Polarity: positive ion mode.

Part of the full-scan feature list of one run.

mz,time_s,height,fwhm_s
243.937,1000,1.6e1,5
708.747,1000,1.5e1,4
603.547,1000,4.6e1,5
539.523,1000,4.3e1,10
587.519,1000,4.2e1,4
523.483,1000,3.3e1,3
762.747,1000,1.6e1,5
702.658,1001,3.9e1,4
551.508,1001,3.8e1,5
718.705,1001,3.2e1,6
504.439,1001,2.6e1,8
495.451,1001,1.4e1,3
664.645,1001,6.5e1,5
573.485,1001,3.9e1,5
673.614,1001,3.8e1,6
702.844,1001,2.9e1,4
528.534,1001,2.7e1,6
167.029,1001,2.6e1,5
511.493,1001,2.4e1,5
102.089,1001,1.3e1,4
543.576,1001,1.2e1,5
610.169,1002,6.1e1,9
679.683,1002,3.5e1,5
838.802,1002,2.1e1,5
673.855,1002,1.9e1,6
551.518,1002,4.8e1,10
629.572,1002,4.4e1,6
597.594,1002,3.5e1,3
591.542,1003,6.5e1,10
609.596,1003,6.1e1,12
498.889,1003,3.4e1,4
572.503,1003,3.1e1,4
601.522,1003,3.1e1,4
521.477,1003,2.8e1,6
447.888,1003,2.5e1,9
513.499,1003,2.1e1,4
688.652,1003,5.3e1,14
615.546,1003,3.6e1,7
494.459,1003,2.9e1,4
530.820,1003,2.2e1,5
103.957,1003,2.2e1,4
768.709,1003,1.8e1,3
499.372,1003,1.1e1,6
617.562,1004,6.0e1,9
443.334,1004,2.2e1,5
313.230,1004,1.7e1,7
659.612,1004,3.7e1,5
561.492,1004,3.5e1,6
640.658,1004,3.1e1,5
733.722,1004,1.8e1,4
355.273,1004,1.8e1,4
569.565,1005,3.7e1,10
671.619,1005,3.5e1,5
338.331,1005,3.0e1,4
575.405,1005,2.0e1,7
499.498,1005,1.7e1,4
385.272,1005,1.4e1,4
502.436,1005,1.3e1,5
406.327,1005,5.9e1,3
651.631,1005,5.1e1,5
661.623,1005,3.9e1,8
700.639,1005,3.4e1,5
557.472,1005,2.5e1,7
484.463,1005,2.4e1,6
186.146,1005,1.6e1,12
473.351,1005,1.3e1,5
549.509,1006,4.4e1,8
146.979,1006,3.4e1,7
525.499,1006,3.2e1,6
518.442,1006,2.8e1,11
621.597,1006,5.5e1,3
555.550,1006,3.4e1,9
542.547,1006,3.4e1,3
802.774,1006,2.8e1,7
544.470,1006,2.3e1,5
383.281,1006,1.9e1,5
524.509,1007,6.2e1,3
633.600,1007,5.2e1,5
714.673,1007,3.5e1,7
498.488,1007,3.2e1,6
677.670,1007,3.1e1,4
612.627,1007,2.9e1,5
712.643,1007,2.6e1,4
492.437,1007,2.1e1,7
762.762,1007,1.7e1,5
796.748,1007,1.5e1,3
615.137,1007,1.5e1,4
362.918,1007,5.4e1,12
563.517,1007,5.0e1,15
520.473,1007,4.4e1,7
556.562,1007,4.4e1,9
657.580,1007,3.5e1,7
584.606,1007,2.6e1,6
399.298,1007,2.4e1,4
729.650,1007,2.2e1,5
581.566,1008,6.2e1,10
674.643,1008,5.8e1,4
673.621,1008,4.2e1,11
586.505,1008,3.8e1,5
640.546,1008,2.9e1,4
452.417,1008,1.3e1,3
528.421,1008,1.1e1,4
406.323,1008,6.3e1,7
574.504,1008,5.9e1,5
560.501,1008,5.4e1,17
628.572,1008,5.3e1,8
647.616,1008,4.9e1,4
653.664,1008,2.8e1,5
702.864,1008,2.6e1,5
707.701,1008,2.4e1,6
545.468,1008,1.9e1,5
497.474,1008,1.8e1,5
149.927,1008,1.4e1,4
658.609,1009,6.1e1,8
609.585,1009,6.0e1,3
633.585,1009,5.5e1,7
694.686,1009,4.5e1,4
686.639,1009,4.4e1,14
655.567,1009,3.3e1,3
656.591,1009,4.8e1,10
643.571,1009,4.6e1,7
546.487,1009,4.1e1,12
585.500,1009,3.3e1,6
518.454,1009,2.7e1,6
250.172,1009,1.5e1,3
645.589,1010,4.8e1,18
634.859,1010,3.7e1,7
484.469,1010,3.4e1,4
570.581,1010,3.3e1,3
485.353,1010,2.1e1,5
136.019,1010,1.7e1,3
635.609,1010,6.1e1,27
637.598,1010,5.8e1,5
577.535,1010,5.1e1,17
589.527,1010,4.7e1,6
512.504,1010,4.6e1,12
544.480,1010,2.3e1,6
401.281,1010,1.6e1,5
630.572,1011,6.7e1,6
551.517,1011,4.6e1,13
655.577,1011,4.3e1,3
583.576,1011,3.5e1,3
716.673,1011,3.4e1,5
685.613,1011,3.0e1,9
528.538,1011,2.9e1,4
726.659,1011,2.3e1,5
570.487,1011,2.1e1,3
326.868,1011,2.0e1,4
493.432,1011,2.0e1,5
111.015,1011,1.4e1,4
574.517,1011,6.3e1,19
534.483,1011,5.3e1,4
533.461,1011,3.5e1,5
506.446,1011,2.8e1,5
605.893,1011,2.3e1,10
661.486,1011,2.2e1,5
855.178,1011,1.8e1,4
452.410,1011,1.8e1,4
614.545,1012,5.5e1,5
510.493,1012,5.0e1,13
649.617,1012,4.6e1,5
547.488,1012,4.3e1,8
557.565,1012,2.0e1,5
359.228,1012,1.7e1,5
678.654,1012,5.5e1,5
665.655,1012,5.5e1,8
626.629,1012,3.5e1,4
146.975,1012,3.1e1,6
699.648,1012,2.2e1,3
605.875,1012,2.0e1,8
754.665,1012,1.7e1,4
485.479,1012,1.4e1,6
217.097,1012,1.3e1,7
631.574,1013,5.2e1,9
659.592,1013,4.1e1,7
587.509,1013,4.1e1,8
693.689,1013,3.4e1,6
559.476,1013,2.5e1,3
527.512,1013,2.1e1,5
728.697,1013,3.4e1,5
499.492,1013,1.8e1,4
737.667,1013,1.7e1,8
643.574,1014,4.4e1,5
634.865,1014,4.3e1,5
496.473,1014,4.0e1,13
129.985,1014,3.2e1,20
492.440,1014,2.6e1,6
519.462,1014,2.4e1,6
503.407,1014,1.7e1,5
283.216,1014,1.3e1,5
586.511,1014,3.9e1,4
538.148,1015,4.2e1,7
498.482,1015,3.5e1,3
550.175,1015,2.9e1,6
102.125,1015,1.8e1,14
688.644,1015,5.3e1,12
647.605,1015,5.2e1,9
566.881,1015,4.4e1,3
706.696,1015,4.3e1,6
750.746,1015,2.0e1,4
186.143,1015,1.8e1,6
543.413,1015,1.6e1,4
605.564,1016,6.9e1,10
541.103,1016,6.6e1,4
635.620,1016,5.8e1,7
628.557,1016,5.7e1,8
633.604,1016,5.4e1,3
692.705,1016,4.5e1,6
539.508,1016,4.4e1,3
639.650,1016,3.5e1,3
724.650,1016,2.5e1,6
470.458,1016,2.0e1,7
532.462,1016,4.3e1,6
482.456,1016,3.4e1,15
699.612,1016,2.4e1,5
760.729,1016,2.3e1,5
509.473,1016,2.2e1,8
870.763,1016,2.1e1,9
752.697,1016,1.7e1,3
773.759,1016,1.3e1,4
602.541,1017,5.9e1,4
652.656,1017,4.9e1,8
569.572,1017,3.6e1,9
506.452,1017,3.4e1,7
528.532,1017,3.2e1,4
469.917,1017,2.9e1,7
129.987,1017,2.5e1,4
694.678,1017,4.8e1,12
680.665,1017,4.6e1,4
656.598,1017,4.5e1,4
702.843,1017,3.8e1,8
583.589,1017,3.8e1,5
391.278,1017,3.7e1,3
703.681,1017,2.8e1,4
717.646,1017,2.7e1,5
685.623,1017,2.7e1,3
642.575,1018,5.6e1,23
589.521,1018,5.1e1,7
551.510,1018,4.9e1,7
716.688,1018,3.8e1,7
443.321,1018,3.3e1,7
399.298,1018,3.2e1,6
669.587,1018,3.1e1,12
555.556,1018,2.4e1,4
619.574,1018,6.6e1,12
621.588,1018,6.2e1,5
623.610,1018,5.7e1,3
498.885,1018,5.3e1,7
494.459,1018,3.2e1,10
725.652,1018,2.0e1,6
906.802,1018,1.7e1,4
457.317,1018,1.3e1,4
657.592,1019,5.1e1,13
589.531,1019,4.6e1,3
537.500,1019,4.3e1,7
570.571,1019,4.1e1,4
770.824,1019,3.9e1,10
599.511,1019,3.4e1,4
525.499,1019,3.2e1,8
570.472,1019,2.7e1,7
809.823,1019,1.6e1,7
609.591,1019,6.7e1,2
478.418,1019,2.3e1,6
603.541,1020,6.1e1,11
702.680,1020,4.4e1,6
587.517,1020,4.0e1,4
518.460,1020,3.0e1,3
504.441,1020,2.3e1,5
497.487,1020,2.2e1,5
243.933,1020,2.1e1,6
103.952,1020,2.5e1,25
477.401,1020,1.7e1,6
617.566,1021,5.1e1,5
643.564,1021,4.4e1,7
697.644,1021,4.9e1,5
573.499,1021,3.5e1,7
584.587,1021,3.3e1,2
313.328,1021,2.4e1,3
717.688,1021,1.9e1,3
393.285,1022,5.5e1,12
577.542,1022,5.1e1,6
303.297,1022,2.3e1,4
421.308,1022,2.0e1,2
526.514,1022,6.7e1,5
698.649,1022,4.3e1,7
527.528,1022,2.7e1,4
522.492,1023,6.4e1,26
484.468,1023,3.9e1,8
756.726,1023,2.2e1,5
759.713,1023,1.7e1,3
357.245,1023,1.5e1,5
525.507,1023,5.1e1,9
684.634,1023,5.1e1,7
680.686,1023,4.9e1,4
673.627,1023,4.4e1,4
469.909,1023,3.2e1,3
468.434,1023,2.3e1,5
516.437,1023,1.8e1,4
786.779,1023,1.2e1,4
690.667,1024,6.7e1,9
115.083,1024,6.2e1,29
719.716,1024,2.3e1,5
530.823,1024,2.1e1,11
546.487,1024,5.9e1,13
549.501,1024,5.8e1,3
661.618,1024,5.6e1,19
532.468,1024,4.9e1,7
587.506,1024,4.7e1,8
706.713,1024,3.7e1,8
570.466,1024,3.1e1,4
527.518,1024,2.7e1,5
391.284,1024,2.5e1,4
619.425,1024,2.5e1,5
495.449,1024,2.0e1,4
454.421,1024,1.6e1,5
501.417,1024,1.1e1,4
144.980,1025,6.7e1,11
551.525,1025,5.7e1,6
553.536,1025,5.7e1,24
615.549,1025,5.4e1,4
679.652,1025,4.9e1,4
708.720,1025,3.7e1,12
699.647,1025,3.2e1,4
514.522,1025,3.2e1,10
531.365,1025,3.1e1,5
717.675,1025,3.0e1,5
702.659,1025,6.5e1,6
537.497,1025,5.9e1,4
561.509,1025,5.2e1,7
544.467,1025,3.6e1,5
742.698,1025,3.6e1,6
500.508,1025,2.9e1,4
530.447,1025,2.9e1,6
631.572,1026,6.8e1,5
651.642,1026,6.5e1,12
406.324,1026,5.7e1,5
712.649,1026,5.3e1,7
685.604,1026,3.5e1,3
545.453,1026,3.3e1,5
355.270,1026,2.7e1,2
727.661,1026,2.1e1,5
686.633,1026,6.7e1,19
657.593,1026,6.6e1,11
508.468,1026,6.1e1,13
586.522,1026,4.8e1,11
728.682,1026,4.4e1,6
498.492,1026,4.3e1,16
702.857,1026,4.2e1,7
480.436,1026,3.5e1,3
746.724,1026,3.4e1,4
711.635,1026,3.1e1,10
870.765,1026,3.0e1,7
441.288,1026,2.7e1,2
556.453,1026,2.1e1,6
659.600,1027,6.6e1,11
675.639,1027,6.6e1,4
575.522,1027,5.8e1,2
570.582,1027,4.2e1,5
484.481,1027,3.5e1,5
503.418,1027,2.1e1,10
520.472,1027,5.9e1,27
629.556,1027,5.6e1,3
702.849,1027,5.3e1,4
669.600,1027,4.6e1,4
671.605,1027,4.5e1,13
569.567,1027,4.1e1,7
492.440,1027,3.0e1,7
464.405,1027,2.6e1,4
497.470,1027,2.5e1,10
670.606,1028,5.9e1,3
597.600,1028,5.6e1,8
512.509,1028,5.4e1,16
368.379,1028,2.9e1,5
673.869,1028,2.8e1,3
600.532,1028,6.3e1,40
535.489,1028,6.0e1,15
583.577,1028,5.4e1,5
654.575,1028,3.8e1,3
838.824,1028,3.4e1,5
666.806,1028,2.9e1,4
597.477,1028,2.9e1,3
741.849,1028,2.4e1,10
490.427,1028,2.0e1,4
683.608,1029,4.8e1,6
496.475,1029,4.6e1,9
720.701,1029,4.4e1,4
521.475,1029,3.4e1,5
663.630,1029,5.9e1,9
685.607,1029,5.2e1,3
687.633,1029,4.9e1,6
639.647,1029,4.6e1,13
642.586,1030,6.4e1,4
734.756,1030,6.1e1,6
549.495,1030,5.8e1,7
586.523,1030,5.7e1,4
572.504,1030,5.0e1,2
494.460,1030,4.4e1,9
507.460,1030,2.6e1,7
505.438,1030,2.4e1,7
566.869,1030,6.3e1,5
